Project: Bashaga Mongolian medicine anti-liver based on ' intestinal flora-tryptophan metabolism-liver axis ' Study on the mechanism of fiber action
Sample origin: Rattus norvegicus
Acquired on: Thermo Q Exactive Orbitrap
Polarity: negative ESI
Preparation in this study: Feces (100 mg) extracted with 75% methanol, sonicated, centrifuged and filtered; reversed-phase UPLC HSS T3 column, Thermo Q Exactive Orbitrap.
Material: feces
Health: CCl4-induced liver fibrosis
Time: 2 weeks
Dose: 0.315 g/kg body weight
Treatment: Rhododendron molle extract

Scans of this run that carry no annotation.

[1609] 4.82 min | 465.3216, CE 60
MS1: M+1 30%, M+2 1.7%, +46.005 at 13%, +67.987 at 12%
strong (>30%): 61.987 80.964 96.958 123.103 232.871 328.391

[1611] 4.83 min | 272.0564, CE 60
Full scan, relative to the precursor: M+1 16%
strong (>30%): 66.033 93.033 108.044
medium (5-30%): 65.038 67.017 107.036 118.029 131.033 204.887

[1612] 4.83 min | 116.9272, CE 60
strong (>30%): 99.924
medium (5-30%): 116.927
weak (<5%): 52.527 64.356 69.456 100.924

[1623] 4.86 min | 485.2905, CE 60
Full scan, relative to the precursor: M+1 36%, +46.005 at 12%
strong (>30%): 61.987 96.958
medium (5-30%): 83.049 117.842 347.076 386.345 423.416

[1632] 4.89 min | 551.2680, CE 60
strong (>30%): 79.956 96.959
medium (5-30%): 61.987 80.964 83.044 85.098 86.009 95.951 123.134

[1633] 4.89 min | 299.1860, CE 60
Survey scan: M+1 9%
strong (>30%): 58.897 96.030 114.911 142.892 158.909 161.081

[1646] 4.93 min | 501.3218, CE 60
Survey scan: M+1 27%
strong (>30%): 61.987
medium (5-30%): 75.939 96.958 271.920 412.825

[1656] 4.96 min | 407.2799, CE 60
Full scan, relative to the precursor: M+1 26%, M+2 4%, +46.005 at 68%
strong (>30%): 80.964 407.279
medium (5-30%): 69.033 79.956 83.049 90.929 109.098 226.912 239.265 247.170 341.052 341.757

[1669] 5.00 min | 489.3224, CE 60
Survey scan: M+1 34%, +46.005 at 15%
strong (>30%): 80.963 100.116 108.853 156.104 190.132 267.826 330.772

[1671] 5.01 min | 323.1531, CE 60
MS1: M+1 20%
strong (>30%): 96.959
medium (5-30%): 79.956
weak (<5%): 57.033 63.971 127.953 142.961

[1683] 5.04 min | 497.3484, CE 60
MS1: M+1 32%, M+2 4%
strong (>30%): 61.987 79.956 80.963 124.006 142.171 147.031 256.984 383.461

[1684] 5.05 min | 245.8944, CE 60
strong (>30%): 61.987
medium (5-30%): 92.342
weak (<5%): 78.752 79.390 91.404 102.484 167.703 229.980

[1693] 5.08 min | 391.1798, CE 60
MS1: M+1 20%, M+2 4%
strong (>30%): 79.956 80.964 92.343
medium (5-30%): 55.442 69.864 125.333 191.463 242.872

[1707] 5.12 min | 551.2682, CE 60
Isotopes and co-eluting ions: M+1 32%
strong (>30%): 79.956 96.959
medium (5-30%): 61.987 80.964 83.049 95.951 163.006 226.251 511.491
weak (<5%): 68.992 420.888

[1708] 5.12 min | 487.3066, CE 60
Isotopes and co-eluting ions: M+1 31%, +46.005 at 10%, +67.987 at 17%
strong (>30%): 69.040 73.077 79.956 96.958 97.112 102.971 348.677 443.150

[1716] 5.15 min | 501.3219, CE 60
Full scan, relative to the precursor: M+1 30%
strong (>30%): 61.987 63.297 64.358 80.895 92.344 106.765 222.698 293.703

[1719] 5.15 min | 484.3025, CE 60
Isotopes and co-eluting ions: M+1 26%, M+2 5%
strong (>30%): 61.987

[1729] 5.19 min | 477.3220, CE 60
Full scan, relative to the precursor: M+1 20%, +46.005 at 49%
strong (>30%): 67.398 68.722 69.894 79.466 92.340 96.946 113.455 116.650 163.704 190.575 427.953

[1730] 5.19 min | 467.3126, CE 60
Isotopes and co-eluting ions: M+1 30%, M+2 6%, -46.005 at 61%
strong (>30%): 57.033 58.028
medium (5-30%): 79.956 96.959 97.882 178.034 191.146 211.032 437.244

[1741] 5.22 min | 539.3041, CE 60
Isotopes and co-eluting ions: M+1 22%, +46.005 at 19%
strong (>30%): 79.956 96.959
medium (5-30%): 61.987 131.055 149.099 164.879 353.777 378.344 429.908

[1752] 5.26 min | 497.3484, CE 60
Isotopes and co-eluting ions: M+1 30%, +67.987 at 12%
strong (>30%): 79.956
medium (5-30%): 61.987 62.062 80.964 83.028 91.951 250.785 255.963 279.261 304.285 333.356 427.715

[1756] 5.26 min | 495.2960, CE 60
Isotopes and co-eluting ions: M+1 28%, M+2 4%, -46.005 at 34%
strong (>30%): 61.987 79.956 96.959 99.973 196.795 228.932 295.966

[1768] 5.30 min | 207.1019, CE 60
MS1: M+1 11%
strong (>30%): 61.987
medium (5-30%): 65.039 81.033 149.059 177.055 185.840

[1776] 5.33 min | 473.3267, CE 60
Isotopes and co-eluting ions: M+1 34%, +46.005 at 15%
strong (>30%): 61.987 65.965 135.954 241.799 473.326

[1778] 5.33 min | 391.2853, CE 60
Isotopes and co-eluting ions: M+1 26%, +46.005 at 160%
strong (>30%): 79.956 80.964 96.958 391.284
medium (5-30%): 131.084 329.910

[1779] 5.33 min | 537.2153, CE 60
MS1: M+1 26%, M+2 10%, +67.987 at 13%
strong (>30%): 61.987 79.956 96.959
medium (5-30%): 87.913 234.989 305.777 330.375

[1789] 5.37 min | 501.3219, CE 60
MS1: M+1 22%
strong (>30%): 58.611 61.987 69.232 70.390 92.344 96.959 170.741

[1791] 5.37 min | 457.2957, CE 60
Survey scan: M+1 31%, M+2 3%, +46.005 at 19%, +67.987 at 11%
strong (>30%): 55.017 61.987 73.028 111.992 121.139 267.947 389.056 407.024

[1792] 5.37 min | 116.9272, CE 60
strong (>30%): 99.924
medium (5-30%): 100.924 116.927
weak (<5%): 62.463 74.340 74.796 81.782

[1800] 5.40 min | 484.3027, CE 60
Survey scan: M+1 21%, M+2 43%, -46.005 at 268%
strong (>30%): 61.987
medium (5-30%): 79.956 96.958
weak (<5%): 80.964 106.859 224.095 391.129

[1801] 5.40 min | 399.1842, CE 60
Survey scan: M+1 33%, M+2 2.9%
strong (>30%): 79.956
medium (5-30%): 80.964 95.951 399.184
weak (<5%): 52.981 108.059 145.023

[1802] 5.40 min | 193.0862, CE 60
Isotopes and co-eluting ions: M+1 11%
strong (>30%): 61.987 101.923 177.055
medium (5-30%): 96.083 97.064 111.978 160.864 193.086

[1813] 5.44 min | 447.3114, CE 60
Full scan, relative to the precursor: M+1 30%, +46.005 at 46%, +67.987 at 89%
strong (>30%): 86.985 96.958 103.017 123.121 128.090 150.857 264.751 438.106

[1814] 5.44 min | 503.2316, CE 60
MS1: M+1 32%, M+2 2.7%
strong (>30%): 96.959
medium (5-30%): 61.987 79.956
weak (<5%): 80.964

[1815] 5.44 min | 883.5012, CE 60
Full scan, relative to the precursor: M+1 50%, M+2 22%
strong (>30%): 110.127 263.213 303.026 434.656 737.114 821.336

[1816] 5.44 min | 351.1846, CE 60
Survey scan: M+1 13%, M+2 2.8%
strong (>30%): 80.964
medium (5-30%): 111.094 113.103 215.131 273.860 299.140

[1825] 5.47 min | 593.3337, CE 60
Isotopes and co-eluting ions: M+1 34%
strong (>30%): 61.987 87.101 94.065 109.005 350.393 399.712 470.106

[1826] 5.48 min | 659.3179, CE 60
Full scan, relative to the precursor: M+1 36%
strong (>30%): 61.987
weak (<5%): 199.003 209.003 510.476 520.968

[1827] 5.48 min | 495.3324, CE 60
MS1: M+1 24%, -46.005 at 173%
strong (>30%): 61.987 79.956 96.958 164.082

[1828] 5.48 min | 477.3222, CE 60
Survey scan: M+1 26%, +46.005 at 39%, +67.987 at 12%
strong (>30%): 61.987
medium (5-30%): 57.896 78.957 96.958 108.131 155.030 162.963 223.742 283.887

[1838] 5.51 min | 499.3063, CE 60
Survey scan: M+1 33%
strong (>30%): 61.987
weak (<5%): 69.955 85.872 94.047 96.959 199.050 200.953 221.179

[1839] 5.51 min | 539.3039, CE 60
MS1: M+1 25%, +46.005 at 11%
strong (>30%): 79.956 96.959
medium (5-30%): 61.987 80.964
weak (<5%): 66.979 95.951 451.351

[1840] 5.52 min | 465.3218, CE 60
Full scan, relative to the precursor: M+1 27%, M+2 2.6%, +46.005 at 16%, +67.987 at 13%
strong (>30%): 61.987 96.959 110.062 160.011 321.741 357.078

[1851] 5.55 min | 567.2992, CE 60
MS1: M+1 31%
strong (>30%): 79.956 96.959
medium (5-30%): 61.987 80.964 151.057 461.272
weak (<5%): 301.244 334.052

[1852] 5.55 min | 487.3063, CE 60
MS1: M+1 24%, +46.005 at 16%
strong (>30%): 96.959
medium (5-30%): 57.005 57.987 61.987 62.988 79.956 324.965

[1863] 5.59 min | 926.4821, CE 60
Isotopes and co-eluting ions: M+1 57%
strong (>30%): 92.342
medium (5-30%): 135.562 175.310 472.407

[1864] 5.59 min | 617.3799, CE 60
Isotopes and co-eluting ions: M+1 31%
strong (>30%): 92.344 96.008
medium (5-30%): 52.873 55.506 84.271 86.736 98.023 364.761

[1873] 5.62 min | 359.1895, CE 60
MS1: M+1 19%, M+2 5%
strong (>30%): 79.956

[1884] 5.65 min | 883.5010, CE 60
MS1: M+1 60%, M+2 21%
strong (>30%): 74.952 103.919 342.197 364.841 445.202 668.729 849.495

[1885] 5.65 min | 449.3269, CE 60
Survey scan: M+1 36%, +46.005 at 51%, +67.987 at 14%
strong (>30%): 57.033 79.956 96.959 303.729

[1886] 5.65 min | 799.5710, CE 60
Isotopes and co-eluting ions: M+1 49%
strong (>30%): 57.903 232.162 343.261 520.969 523.738 624.298

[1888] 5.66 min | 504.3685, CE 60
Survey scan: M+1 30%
strong (>30%): 79.956 96.959 130.086
medium (5-30%): 61.987 134.910 203.945

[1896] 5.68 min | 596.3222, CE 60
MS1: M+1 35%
strong (>30%): 59.012 61.987 132.044 134.096 160.039
medium (5-30%): 54.926 70.927 162.055 193.846 259.181 390.164 416.944 462.714

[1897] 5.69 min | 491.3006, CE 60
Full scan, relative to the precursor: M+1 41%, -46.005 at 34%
strong (>30%): 61.987
medium (5-30%): 79.956 95.049 266.905

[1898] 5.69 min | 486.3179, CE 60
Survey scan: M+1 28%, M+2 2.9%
strong (>30%): 61.987

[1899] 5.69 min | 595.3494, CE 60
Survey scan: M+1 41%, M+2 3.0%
strong (>30%): 59.012 61.987 124.075 134.096 160.039
medium (5-30%): 94.065 96.081 120.081 265.219 276.151 464.446 525.707

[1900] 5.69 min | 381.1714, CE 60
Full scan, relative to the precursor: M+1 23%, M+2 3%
strong (>30%): 79.956
medium (5-30%): 80.964
weak (<5%): 96.959 290.314 334.850

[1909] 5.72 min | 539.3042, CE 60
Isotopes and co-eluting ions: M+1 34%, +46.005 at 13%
strong (>30%): 79.956 96.959
medium (5-30%): 61.987 95.951 98.954
weak (<5%): 80.964 143.030

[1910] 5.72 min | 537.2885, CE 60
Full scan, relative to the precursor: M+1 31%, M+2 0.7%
strong (>30%): 79.956 96.959
medium (5-30%): 80.964 95.951
weak (<5%): 58.005 61.987 391.285 445.203 507.240 537.286

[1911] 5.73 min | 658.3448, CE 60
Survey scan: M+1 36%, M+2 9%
strong (>30%): 61.987
weak (<5%): 92.341

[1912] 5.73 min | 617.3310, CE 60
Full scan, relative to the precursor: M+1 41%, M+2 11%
strong (>30%): 61.987 94.065 120.081 134.097 468.149
medium (5-30%): 99.893 208.160

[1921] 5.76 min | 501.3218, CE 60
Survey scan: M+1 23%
strong (>30%): 61.987 73.992 168.888 369.697

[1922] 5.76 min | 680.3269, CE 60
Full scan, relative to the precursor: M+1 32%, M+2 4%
strong (>30%): 61.987
medium (5-30%): 56.903 82.953 134.097 191.973 274.235

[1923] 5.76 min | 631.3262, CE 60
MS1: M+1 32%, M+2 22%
strong (>30%): 61.987 134.096
medium (5-30%): 59.012 454.381

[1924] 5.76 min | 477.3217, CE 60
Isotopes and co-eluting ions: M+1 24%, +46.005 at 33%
strong (>30%): 61.987
medium (5-30%): 96.959 201.965 211.053

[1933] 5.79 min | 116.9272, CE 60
strong (>30%): 99.924
medium (5-30%): 100.924 116.927
weak (<5%): 84.997

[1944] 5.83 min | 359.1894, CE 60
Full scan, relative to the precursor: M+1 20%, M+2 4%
strong (>30%): 79.956

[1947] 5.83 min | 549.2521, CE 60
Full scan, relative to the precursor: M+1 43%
strong (>30%): 79.956 95.951
medium (5-30%): 61.987 83.048 96.959 178.224 387.713

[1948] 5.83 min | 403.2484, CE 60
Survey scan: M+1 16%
strong (>30%): 80.964 118.088 234.951 393.747

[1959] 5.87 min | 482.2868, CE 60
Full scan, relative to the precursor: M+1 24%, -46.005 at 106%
strong (>30%): 61.987
weak (<5%): 53.953 54.948 96.958 143.974 323.223

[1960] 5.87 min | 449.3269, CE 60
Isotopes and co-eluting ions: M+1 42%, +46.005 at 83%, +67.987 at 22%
strong (>30%): 92.341
medium (5-30%): 57.393 79.956

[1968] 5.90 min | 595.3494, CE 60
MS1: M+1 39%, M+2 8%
strong (>30%): 59.012 134.096
medium (5-30%): 94.064 106.065 109.094 120.081 124.075 229.928

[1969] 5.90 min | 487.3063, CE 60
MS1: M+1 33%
strong (>30%): 61.987 78.957
medium (5-30%): 74.028 139.082 139.141 151.104 166.215 226.032 259.903 261.975 298.935 315.134 359.107

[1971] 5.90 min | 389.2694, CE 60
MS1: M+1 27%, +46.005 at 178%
strong (>30%): 389.268
medium (5-30%): 115.995 226.804 301.085 308.040

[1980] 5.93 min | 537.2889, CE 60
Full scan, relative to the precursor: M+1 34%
strong (>30%): 79.956 96.959
medium (5-30%): 61.987 95.951 499.524
weak (<5%): 67.010 80.964 137.150 180.935 525.385 537.290

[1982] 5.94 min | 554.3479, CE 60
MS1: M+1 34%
strong (>30%): 61.987 96.958 119.049
medium (5-30%): 70.981 78.009 79.956 93.033 122.938 517.394

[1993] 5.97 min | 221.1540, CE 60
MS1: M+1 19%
strong (>30%): 92.341
medium (5-30%): 63.102 67.879 69.839 92.371 103.865 119.205 147.080 182.241 194.397

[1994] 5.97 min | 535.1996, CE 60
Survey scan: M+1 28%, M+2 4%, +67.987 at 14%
strong (>30%): 61.987
medium (5-30%): 51.073 52.004 110.094 208.251 370.706 376.138 525.865

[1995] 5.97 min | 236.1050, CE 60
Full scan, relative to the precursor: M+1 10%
strong (>30%): 92.344 148.052 177.091
medium (5-30%): 64.793 85.910 92.339 102.313 104.839 217.393

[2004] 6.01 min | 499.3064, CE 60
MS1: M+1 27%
strong (>30%): 74.983 130.923 239.236 287.687

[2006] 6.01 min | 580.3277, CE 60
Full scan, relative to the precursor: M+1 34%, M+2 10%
strong (>30%): 116.049 144.044
medium (5-30%): 61.987 89.862 131.036 148.127

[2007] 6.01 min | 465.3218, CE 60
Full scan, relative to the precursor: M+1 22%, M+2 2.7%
strong (>30%): 96.958 357.110 363.182
medium (5-30%): 57.033 69.033 88.116 139.148 423.670

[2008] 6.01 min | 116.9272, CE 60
strong (>30%): 99.924
medium (5-30%): 100.924 116.927

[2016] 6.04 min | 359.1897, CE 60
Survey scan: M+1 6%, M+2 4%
strong (>30%): 79.956
weak (<5%): 147.856 161.967 163.842 178.112 204.114 220.985

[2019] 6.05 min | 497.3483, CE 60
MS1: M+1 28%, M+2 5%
strong (>30%): 61.987 79.956 89.085 96.958 180.032

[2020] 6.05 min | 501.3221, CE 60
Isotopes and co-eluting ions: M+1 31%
strong (>30%): 50.983 61.987 165.071 318.756 370.286

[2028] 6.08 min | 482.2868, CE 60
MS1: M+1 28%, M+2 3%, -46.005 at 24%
strong (>30%): 61.987
weak (<5%): 92.342

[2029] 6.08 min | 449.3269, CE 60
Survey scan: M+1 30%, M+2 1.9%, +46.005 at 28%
strong (>30%): 57.033 220.270 223.888 427.919 449.333

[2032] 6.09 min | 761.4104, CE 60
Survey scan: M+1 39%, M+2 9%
strong (>30%): 57.033 59.012
medium (5-30%): 58.083 84.873 85.028 176.788 211.943 309.300 631.568

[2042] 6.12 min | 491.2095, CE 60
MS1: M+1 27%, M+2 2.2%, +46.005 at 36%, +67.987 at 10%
strong (>30%): 85.994 103.918 367.875 465.236

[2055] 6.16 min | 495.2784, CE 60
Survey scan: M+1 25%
strong (>30%): 80.964
medium (5-30%): 96.959
weak (<5%): 79.956 95.951 170.823 359.243 395.337
